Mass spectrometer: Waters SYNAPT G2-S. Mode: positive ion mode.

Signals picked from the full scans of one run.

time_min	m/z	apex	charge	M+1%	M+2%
0.73	165.127	4.0e3	-	-	-
0.73	140.070	3.8e3	-	-	-
0.73	172.076	3.5e3	-	-	-
0.73	203.118	2.9e3	-	-	-
0.73	153.090	2.8e3	-	-	-
0.73	195.113	2.8e3	-	-	-
0.73	177.163	2.7e3	-	-	-
0.73	165.138	2.5e3	-	-	-
0.73	144.045	2.4e3	-	-	-
0.75	344.152	8.1e4	-	-	-
0.75	327.200	3.4e4	1	16	-
0.75	168.113	2.7e4	1	11	-
0.75	371.227	2.5e4	-	-	-
0.75	234.149	2.2e4	-	-	-
0.75	298.096	1.9e4	1	17	-
0.75	300.216	1.8e4	1	22	-
0.75	219.138	1.5e4	-	-	-
0.75	136.062	1.2e4	-	-	-
0.75	384.273	1.2e4	-	-	-
0.75	417.116	1.2e4	-	-	-
0.75	133.086	1.1e4	-	-	-
0.75	388.253	1.1e4	-	-	-
0.75	283.174	9.6e3	-	-	-
0.75	175.126	9.5e3	-	-	-
0.75	166.050	8.8e3	-	-	-
0.75	237.123	8.1e3	-	-	-
0.75	126.022	7.5e3	-	-	-
0.75	235.107	6.8e3	-	-	-
0.75	177.112	6.8e3	-	-	-
0.75	281.107	6.6e3	-	-	-
0.75	237.148	6.6e3	-	-	-
0.75	151.112	6.1e3	-	-	-
0.75	220.063	6.0e3	-	-	-
0.75	177.127	5.7e3	-	-	-
0.75	185.081	5.6e3	-	-	-
0.75	316.121	5.5e3	-	-	-
0.75	313.070	5.5e3	-	-	-
0.75	191.107	5.0e3	-	-	-
0.75	349.182	4.9e3	-	-	-
0.75	153.054	4.7e3	-	-	-
0.75	133.101	4.6e3	-	-	-
0.75	149.096	4.4e3	-	-	-
0.75	178.086	4.4e3	-	-	-
0.75	268.154	4.2e3	-	-	-
0.75	262.110	4.2e3	-	-	-
0.75	146.060	4.1e3	-	-	-
0.75	158.096	4.1e3	-	-	-
0.75	189.102	4.0e3	-	-	-
0.75	109.101	3.9e3	-	-	-
0.75	137.096	3.9e3	-	-	-
0.75	242.175	3.8e3	-	-	-
0.75	163.112	3.7e3	-	-	-
0.75	337.273	3.6e3	-	-	-
0.75	145.101	3.6e3	-	-	-
0.75	191.143	3.5e3	-	-	-
0.75	181.086	3.4e3	-	-	-
0.75	147.117	3.3e3	-	-	-
0.75	179.107	3.3e3	-	-	-
0.75	105.070	3.3e3	-	-	-
0.75	135.080	3.2e3	-	-	-
0.75	165.091	3.2e3	-	-	-
0.75	235.133	3.2e3	-	-	-
0.75	290.140	3.2e3	-	-	-
0.75	205.121	3.1e3	-	-	-
0.75	365.156	3.1e3	-	-	-
0.75	231.139	3.0e3	-	-	-
0.75	180.113	3.0e3	-	-	-
0.75	216.139	3.0e3	-	-	-
0.75	196.170	3.0e3	-	-	-
0.75	131.085	3.0e3	-	-	-
0.75	182.081	2.9e3	-	-	-
0.75	180.102	2.9e3	-	-	-
0.75	150.091	2.9e3	-	-	-
0.75	121.065	2.8e3	-	-	-
0.75	239.149	2.8e3	-	-	-
0.75	221.154	2.8e3	-	-	-
0.75	123.117	2.7e3	-	-	-
0.75	217.122	2.7e3	-	-	-
0.75	197.129	2.7e3	-	-	-
0.75	223.096	2.7e3	-	-	-
0.75	151.075	2.7e3	-	-	-
0.75	107.085	2.6e3	-	-	-
0.75	132.081	2.6e3	-	-	-
0.75	207.113	2.6e3	-	-	-
0.75	326.143	2.6e3	-	-	-
0.75	297.075	2.5e3	-	-	-
0.75	249.148	2.5e3	-	-	-
0.75	265.180	2.5e3	-	-	-
0.75	330.174	2.5e3	-	-	-
0.75	159.116	2.4e3	-	-	-
0.76	410.180	4.1e4	-	-	-
0.76	400.268	7.8e3	-	-	-
0.76	398.253	5.1e3	-	-	-
0.76	402.283	4.9e3	-	-	-
0.76	305.156	4.6e3	-	-	-
0.76	238.144	4.2e3	-	-	-
0.76	211.108	4.2e3	-	-	-
0.76	265.154	4.0e3	-	-	-
0.76	266.138	3.8e3	-	-	-
0.76	198.123	3.8e3	-	-	-
0.76	240.159	3.7e3	-	-	-
0.76	412.141	3.3e3	-	-	-
0.76	462.265	2.8e3	-	-	-
0.76	189.127	2.8e3	-	-	-
0.76	135.117	2.8e3	-	-	-
0.76	244.154	2.7e3	-	-	-
0.76	263.164	2.5e3	-	-	-
0.76	250.144	2.5e3	-	-	-
0.76	251.138	2.4e3	-	-	-
0.78	127.039	4.1e4	1	7	-
0.78	245.095	1.5e4	-	-	-
0.78	123.055	1.2e4	-	-	-
0.78	215.084	9.8e3	-	-	-
0.78	310.163	5.1e3	1	26	-
0.78	279.083	5.0e3	1	26	-
0.78	256.154	4.7e3	-	-	-
0.78	239.139	4.2e3	-	-	-
0.78	181.122	3.6e3	-	-	-
0.78	134.096	3.1e3	-	-	-
0.78	330.227	2.8e3	-	-	-
0.78	271.096	2.8e3	-	-	-
0.78	376.221	2.8e3	-	-	-
0.80	374.252	1.3e4	1	21	-
0.80	270.170	1.1e4	1	23	-
0.80	144.102	5.6e3	-	-	-
0.80	242.139	4.4e3	-	-	-
0.80	251.090	3.9e3	-	-	-
0.80	253.156	3.5e3	-	-	-
0.80	137.107	3.4e3	-	-	-
0.80	167.081	3.3e3	-	-	-
0.80	208.097	3.1e3	-	-	-
0.80	236.092	2.4e3	-	-	-
0.81	252.159	9.2e3	1	14	-
0.81	188.074	8.1e3	1	10	-
0.84	372.237	2.6e3	1	27	-
0.86	153.066	5.5e4	1	7	-
0.86	154.050	2.5e4	1	8	-
0.86	131.049	1.0e4	1	12	-
0.86	168.066	8.6e3	1	10	-
0.86	108.044	5.5e3	1	9	-
0.88	136.039	1.5e5	1	6	1
0.88	103.054	7.0e3	1	11	-
0.88	297.144	5.4e3	-	-	-
0.96	333.334	3.8e3	-	-	-
0.98	360.362	5.7e3	-	-	-
1.00	142.086	3.1e3	-	-	-
1.01	181.097	5.0e3	-	-	-
1.01	166.123	4.1e3	-	-	-
1.01	199.108	3.7e3	-	-	-
1.05	140.071	7.0e3	-	-	-
1.05	154.086	4.3e3	-	-	-
1.07	154.098	8.7e3	-	-	-
1.07	125.071	4.4e3	-	-	-
1.07	112.087	2.4e3	-	-	-
1.08	167.093	3.1e4	-	-	-
1.08	140.082	1.8e4	-	-	-
1.08	211.119	1.2e4	-	-	-
1.08	183.113	8.1e3	1	8	-
1.08	184.097	7.5e3	-	-	-
1.08	139.098	6.1e3	1	12	-
1.08	122.071	3.2e3	-	-	-
1.08	278.136	2.9e3	1	29	-
1.08	175.126	2.6e3	-	-	-
1.08	184.109	2.4e3	-	-	-
1.11	194.190	4.4e3	1	16	-
1.15	150.055	9.0e3	-	-	-
1.15	310.163	4.2e3	1	20	-
1.15	152.070	3.5e3	-	-	-
1.15	301.065	2.8e3	-	-	-
1.15	457.088	2.6e3	-	-	-
1.18	251.091	3.9e3	-	-	-
1.20	251.149	2.5e3	-	-	-
1.21	264.121	2.6e3	-	-	-
1.23	246.133	3.2e3	-	-	-
1.25	255.066	6.2e3	1	17	-
1.30	235.119	1.4e4	-	-	-
1.32	311.073	9.3e3	1	13	8
1.32	252.120	4.3e3	-	-	-
1.32	266.136	3.6e3	-	-	-
1.32	409.182	3.1e3	-	-	-
1.32	230.093	2.5e3	-	-	-
1.32	248.103	2.4e3	1	29	-
1.33	136.062	8.2e4	1	5	-
1.33	161.107	2.9e4	1	10	-
1.33	155.082	5.3e3	-	-	-
1.33	151.061	3.8e3	-	-	-
1.33	144.081	3.4e3	1	14	-
1.33	119.035	3.1e3	-	-	-
1.35	316.211	4.5e3	1	20	-
1.35	268.104	2.6e3	1	24	-
1.38	197.128	1.3e4	1	12	-
1.38	130.086	3.9e3	1	14	-
1.40	163.123	2.4e3	-	-	-
1.47	520.337	2.4e3	1	33	-
1.48	150.055	4.0e3	-	-	-
1.50	210.185	3.2e3	1	13	-
1.55	139.050	2.9e4	1	7	-
1.55	163.123	3.1e3	-	-	-
1.60	193.133	3.2e3	1	20	-
1.65	114.066	6.5e4	1	4	-
